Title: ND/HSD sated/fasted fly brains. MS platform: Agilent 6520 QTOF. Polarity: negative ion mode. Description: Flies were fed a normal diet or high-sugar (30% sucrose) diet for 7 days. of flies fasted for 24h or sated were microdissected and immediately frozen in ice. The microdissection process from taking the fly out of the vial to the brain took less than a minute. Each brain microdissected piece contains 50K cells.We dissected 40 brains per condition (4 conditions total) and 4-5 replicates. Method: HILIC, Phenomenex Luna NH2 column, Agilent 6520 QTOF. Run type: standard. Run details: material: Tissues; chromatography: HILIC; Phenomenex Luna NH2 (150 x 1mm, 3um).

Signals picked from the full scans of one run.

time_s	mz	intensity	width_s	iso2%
631	178.966	2.2e3	45	-
649	255.233	2.1e3	110	-
696	156.952	2.2e3	24	-
700	246.898	2.2e3	15	-
711	352.862	2.0e3	74	-
713	254.959	3.2e3	145	-
721	328.984	5.3e3	50	-
721	305.022	3.5e3	52	-
721	345.013	3.1e3	49	-
721	400.867	2.9e3	59	-
722	181.008	2.7e3	57	-
723	141.016	4.6e4	74	-
723	246.980	7.7e3	60	-
723	286.973	3.7e3	57	-
724	410.986	3.0e3	37	-
726	368.975	2.9e3	40	-
728	352.944	3.0e3	50	-
731	223.020	2.7e3	65	-
732	280.967	1.9e3	44	-
736	334.895	2.9e3	73	-
738	228.931	3.1e3	46	-
738	127.001	2.2e3	18	-
740	59.015	1.2e4	73	-
745	270.939	3.0e3	56	-
750	437.086	4.3e3	17	-
756	188.939	1.1e4	92	-
756	294.902	5.4e3	77	-
756	204.969	3.5e3	63	-
756	156.952	2.3e3	139	-
756	248.971	2.2e3	33	-
757	176.983	1.2e4	93	-
757	198.964	3.8e3	77	-
757	228.931	3.6e3	41	-
757	270.937	2.5e3	30	-
759	276.942	2.0e3	81	-
780	122.967	3.1e3	87	-
780	138.942	2.0e3	129	-
785	194.939	3.2e3	149	-
786	116.963	4.4e3	172	-
792	163.024	3.8e3	23	-
809	204.913	2.9e3	104	-
822	248.972	2.4e3	76	-
832	805.984	3.1e4	4	-
832	119.036	1.6e4	4	-
832	1040.035	1.0e4	4	-
832	705.991	4.4e3	7	-
875	195.050	2.4e3	23	-
887	174.954	2.7e3	145	-
888	172.957	2.6e4	155	-
888	173.957	3.1e3	81	-
890	1041.040	2.3e3	7	-
896	310.899	1.9e3	25	-
908	210.919	2.4e3	86	-
920	136.936	4.7e3	134	-
923	336.898	2.2e3	37	-
928	1041.042	2.8e3	5	-
928	132.936	2.7e3	206	-
935	292.891	4.3e3	75	-
939	1040.038	1.3e4	4	-
940	310.901	2.6e3	47	-
940	234.922	2.1e3	39	-
942	364.888	2.0e3	33	50
943	233.923	2.9e3	55	-
944	232.924	1.5e4	80	-
944	286.911	5.7e3	48	-
945	1040.041	1.5e4	4	-
945	955.974	1.4e4	4	31
945	983.001	6.5e3	4	-
945	967.003	3.0e3	6	-
945	288.908	2.6e3	40	-
945	1002.923	2.3e3	13	-
947	208.934	3.4e3	12	-
951	426.021	2.3e3	12	-
953	540.054	3.8e5	14	4
953	662.101	2.1e5	14	6
953	578.009	3.7e4	17	10
953	684.082	8.6e3	16	8
954	562.035	2.6e4	17	6
954	993.658	7.7e3	9	-
954	836.066	6.6e3	10	20
954	722.036	5.5e3	19	-
954	408.011	3.5e3	14	-
954	601.078	2.1e3	10	-
954	738.019	2.1e3	17	-
956	756.022	2.1e3	20	-
961	174.957	2.1e3	5	-
963	208.935	4.1e3	12	-
963	248.972	1.9e3	62	-
976	700.057	2.7e3	13	-
986	155.947	2.1e3	89	-
988	136.937	4.4e3	175	-
990	154.947	1.7e4	174	-
992	1040.036	1.2e4	4	-
993	174.957	2.1e3	7	-
995	234.922	3.0e3	51	-
1001	1040.038	1.2e4	4	-
1014	234.924	2.9e3	12	-
1019	366.886	2.2e3	126	-
1021	1040.038	1.1e4	4	-
1024	232.924	2.5e4	168	-
1025	234.923	3.4e3	107	-
1026	210.926	2.7e3	105	-
1031	174.956	2.2e3	62	-
1032	364.889	4.2e3	148	-
1033	286.912	1.0e4	159	-
1033	292.891	7.8e3	168	-
1034	310.901	4.9e3	162	23
1037	288.909	4.9e3	160	-
1047	214.914	2.2e3	115	-
1053	1040.041	9.0e3	6	-
1062	233.924	4.0e3	168	-
1068	287.912	1.9e3	52	-
1080	1040.038	1.0e4	4	-
1090	1040.038	1.3e4	4	-
1104	370.868	2.7e3	155	-
1107	208.934	5.2e3	170	-
1107	210.930	3.0e3	66	-
1110	1040.037	1.2e4	7	-
1112	306.077	3.9e3	22	-
1113	174.956	2.5e3	68	-
1116	280.096	7.1e3	9	-
1116	514.027	2.1e3	9	-
1117	436.050	3.7e3	9	-
1121	474.842	1.1e4	25	28
1121	248.973	6.5e3	10	-
1121	473.846	2.6e3	23	-
1121	293.891	1.9e3	108	-
1122	248.972	6.6e3	10	-
1122	534.809	5.4e3	26	34
1122	335.902	2.9e3	37	-
1122	352.858	2.8e3	40	-
1122	578.815	2.3e3	13	34
1123	291.084	5.7e4	8	3
1123	329.030	2.3e4	8	3
1123	396.865	1.2e4	25	22
1123	336.899	9.8e3	56	22
1123	414.873	3.1e3	32	27
1123	351.012	2.8e3	9	-
1123	164.011	1.9e3	9	-
1124	395.868	2.9e3	20	-
1125	1040.039	1.1e4	4	-
1126	456.832	4.2e3	15	-
1126	412.825	2.7e3	19	-
1126	518.848	2.2e3	22	-
1127	344.006	1.2e4	8	-
1127	258.921	4.1e3	106	-
1127	207.069	2.3e3	19	-
1128	399.102	2.0e3	9	-
1134	1041.041	3.7e3	9	-
1135	117.028	2.3e4	11	-
1135	73.037	2.7e3	10	-
1136	154.997	3.5e3	7	-
1137	572.085	8.8e3	13	-
1137	241.008	2.0e3	14	-
1138	133.022	1.0e5	11	-
1138	308.999	8.2e3	6	-
1138	71.022	5.8e3	11	-
1138	274.033	4.8e3	8	-
1138	175.049	3.7e3	7	-
1138	313.978	2.6e3	15	-
1138	315.975	2.4e3	13	-
1138	276.033	2.0e3	7	-
1140	386.978	1.2e4	8	-
1140	464.953	2.8e3	8	-
1142	119.036	7.4e3	32	-
1142	392.953	2.7e3	14	-
1142	313.015	2.4e3	15	-
1143	390.992	5.8e3	11	-
1144	305.028	5.9e3	7	-
1144	328.966	2.0e3	16	-
1145	171.007	9.1e4	11	-
1145	229.013	7.9e4	10	2
1145	459.032	3.1e4	10	-
1145	363.034	6.5e3	6	-
1145	371.017	4.5e3	7	-
1145	448.998	4.1e3	8	-
1145	365.005	3.6e3	9	-
1145	78.961	3.3e3	13	-
1145	334.947	2.3e3	12	-
1145	462.958	2.0e3	15	-
1146	401.027	5.2e4	10	-
1146	343.022	2.6e4	10	-
1146	248.984	1.2e4	13	-
1146	270.969	7.7e3	12	-
1146	172.009	3.4e3	9	-
1146	192.990	3.0e3	11	-
1146	291.081	2.9e3	17	-
1146	426.941	1.9e3	9	-
1146	442.982	1.9e3	13	-
1147	384.970	8.1e3	13	-
1147	424.971	7.0e3	11	-
1147	402.998	5.4e3	10	-
1147	511.021	2.3e3	8	-
1147	502.957	2.0e3	10	-
1147	468.985	2.0e3	8	-
1147	267.033	1.9e3	12	-
1147	438.987	1.9e3	7	-
1148	306.990	1.0e4	14	-
1148	453.015	4.5e3	7	-
1149	431.036	3.2e4	11	-
1149	489.042	2.9e4	11	-
1149	96.971	1.7e4	17	-
1149	326.964	1.2e4	6	-
1149	212.963	9.5e3	11	-
1149	437.046	2.7e3	11	-
1149	404.945	2.2e3	16	-
1150	542.070	3.5e4	10	5
1150	712.138	7.5e3	12	12
1150	265.043	7.2e3	14	-
1150	696.141	5.7e3	11	-
1150	491.009	4.7e3	10	-
1150	512.985	3.6e3	9	-
1150	525.070	2.3e3	11	-
1150	168.992	1.9e3	16	-
1151	519.052	3.4e4	11	-
1151	541.032	4.4e3	11	-
1151	454.982	3.8e3	11	-
1151	475.024	2.0e3	8	-
1152	259.023	1.3e5	13	2
1152	549.062	3.0e4	10	7
1152	173.007	7.7e3	11	-
1152	300.979	4.5e3	12	-
1152	571.043	4.2e3	10	-
1152	542.994	3.5e3	12	-
1152	344.990	3.2e3	12	-
1152	557.015	2.6e3	7	-
1152	587.018	2.6e3	11	-
1153	289.034	1.3e5	13	2
1153	337.000	1.5e4	12	-
1153	579.070	1.2e4	11	-
1153	414.977	6.0e3	12	-
1153	282.969	2.4e3	13	-
1153	433.038	2.3e3	11	-
1153	573.007	2.0e3	10	-
1153	160.963	2.0e3	17	-
1154	367.010	1.5e4	12	11
1154	356.990	1.2e4	10	-
1154	199.002	5.4e3	13	-
1154	444.988	4.3e3	14	-
1154	330.987	2.3e3	13	-
1156	374.995	3.3e3	13	-
1157	1040.037	1.1e4	4	-
1157	387.000	1.0e4	12	-
1157	174.946	4.9e3	7	-
1157	452.977	3.6e3	6	-
1158	678.095	2.3e3	15	-
1159	388.968	5.8e3	23	-
1159	389.044	3.3e3	15	-
1160	698.122	1.2e4	15	9
1160	207.015	1.0e4	19	-
1161	174.942	6.1e3	6	-
1161	310.989	5.0e3	18	-
1162	232.925	6.2e3	15	-
1162	330.894	2.4e3	15	-
1162	310.901	2.1e3	10	45
1163	292.893	5.0e3	13	-
1163	207.063	2.8e3	17	-
1164	348.906	3.8e3	16	-
1164	396.864	2.3e3	8	-
1164	274.893	2.2e3	5	-
1165	252.916	1.1e4	10	-
1166	336.899	5.5e3	18	-
1167	396.868	2.3e3	7	-
1168	288.950	1.3e4	7	14
1168	198.955	3.7e3	8	-
1168	258.920	3.0e3	6	-
1169	366.928	6.4e3	7	18
1169	145.014	3.3e3	8	-
1169	287.953	3.1e3	6	-
1169	444.904	2.2e3	6	-
1170	145.016	2.9e3	10	-
1170	173.960	2.1e3	8	-
1171	326.964	2.6e3	9	-
1173	806.130	3.2e4	11	9
1173	255.089	9.2e3	11	-
1174	391.572	4.7e4	11	-
1174	822.104	1.4e4	11	15
1174	455.097	6.9e3	10	4
1174	384.968	2.9e3	11	-
1174	862.125	2.4e3	9	-
1174	792.135	2.3e3	13	-
1175	784.150	5.4e5	10	8
1175	528.052	9.0e3	12	-
1176	291.083	5.7e3	21	-
1177	424.033	1.6e4	10	9
1177	1131.212	1.3e4	8	16
1177	502.009	1.1e4	11	13
1177	1153.194	4.2e3	8	27
1177	406.020	4.1e3	11	-
1177	1169.167	2.5e3	8	30
1178	579.985	2.0e3	12	-
1179	693.118	4.7e4	8	7
1179	361.074	1.9e4	11	-
1179	782.133	6.3e3	9	-
1179	715.100	6.1e3	8	12
1179	708.136	4.9e3	8	-
1179	360.073	2.6e3	10	-
1179	1040.172	2.2e3	6	-
1179	753.077	2.0e3	8	-
1180	346.056	3.7e5	10	2
1180	368.037	1.2e4	11	-
1180	384.010	5.4e3	11	-
1180	134.047	3.8e3	10	-
1180	211.001	3.1e3	10	-
1180	731.074	2.9e3	9	-
1181	1040.038	1.2e4	4	-
1181	966.999	2.6e3	29	-
1182	112.937	2.0e3	22	-
1183	444.031	6.9e3	9	-
1183	466.013	2.0e3	8	-
1184	512.081	3.4e3	11	-
1189	174.950	7.3e3	23	-
1190	202.975	2.6e3	14	-
1191	121.030	3.2e5	19	-
1191	165.019	2.8e5	20	1
1191	77.041	2.1e4	18	-
1192	187.001	6.1e3	15	-
1192	353.028	2.5e3	13	-
1195	123.035	2.5e3	20	-
1204	386.034	2.7e3	9	-
1218	1040.038	1.1e4	5	5
1219	272.883	1.4e4	12	-
1219	350.860	4.5e3	12	-
1219	274.881	3.1e3	19	-
1219	195.905	2.4e3	7	-
1220	194.907	1.5e4	10	12
1220	273.882	3.2e3	11	-
1220	116.929	2.6e3	12	-
1220	428.836	2.3e3	11	-
1221	116.961	2.7e3	15	-
1221	310.900	2.5e3	24	-
1222	210.916	2.2e3	20	-
1223	192.905	2.1e3	67	-
1225	534.809	2.4e3	21	-
1231	673.961	2.6e3	6	-
1233	520.003	2.7e3	17	-
1234	518.004	1.8e4	17	-
1235	291.084	8.4e3	14	-
1235	150.042	2.5e3	12	-
1236	440.028	4.1e4	14	8
1236	422.013	5.6e3	15	16
1237	362.051	4.0e5	14	2
1237	384.032	2.2e4	16	4
1237	725.108	2.0e4	10	8
1237	400.006	1.3e4	15	-
1237	785.066	2.3e3	10	-
1237	596.983	2.2e3	21	-
1237	621.978	1.9e3	14	-
1238	747.090	5.6e3	11	9
1238	763.062	3.7e3	11	20
1239	194.906	4.7e3	13	-
1239	544.001	3.6e3	14	-
1239	466.025	2.9e3	14	-
1239	603.967	2.2e3	15	-
1240	595.982	6.9e3	19	-
1240	519.006	4.3e3	17	-
1242	673.959	2.7e3	23	29
1247	194.935	2.8e3	13	-
1248	274.883	2.0e3	11	-
1253	234.917	3.3e3	51	-
1260	194.938	3.0e3	9	-
1261	210.920	2.8e3	29	-
1261	208.934	2.6e3	28	-
1261	233.923	2.6e3	11	-
1261	473.846	1.9e3	45	-
1262	534.809	3.7e3	34	-
1265	233.925	2.5e3	33	-
1266	336.898	1.3e4	51	-
1266	194.928	3.7e3	18	-
1266	397.865	3.4e3	45	-
1267	116.962	3.5e3	53	-
1267	286.911	3.4e3	27	-
1267	338.896	2.7e3	53	-
1267	414.874	2.5e3	47	-
1268	440.872	1.9e3	66	-
1269	335.902	3.6e3	48	-
1269	456.832	2.8e3	46	37
1270	474.842	8.0e3	46	30
1270	234.919	3.7e3	36	-
1270	412.824	2.5e3	44	-
1271	396.865	1.0e4	46	-
1271	337.898	3.6e3	53	-
1272	398.863	2.6e3	45	-
1272	312.897	2.0e3	77	-
1273	395.868	3.2e3	46	-
1273	518.849	2.3e3	48	29
1273	578.817	2.0e3	25	42
1275	291.083	8.2e3	16	-
1275	352.858	2.9e3	48	-
1275	133.014	2.7e3	11	-
1275	293.891	2.3e3	45	-
1275	294.888	2.2e3	34	-
1276	370.868	3.0e3	44	-
1277	516.934	4.0e3	15	-
1277	361.982	3.3e3	13	-
1278	508.948	5.3e3	14	-
1279	456.968	2.2e4	13	-
1279	296.999	2.0e4	15	-
1279	438.958	1.5e4	13	-
1279	534.944	6.7e3	15	-
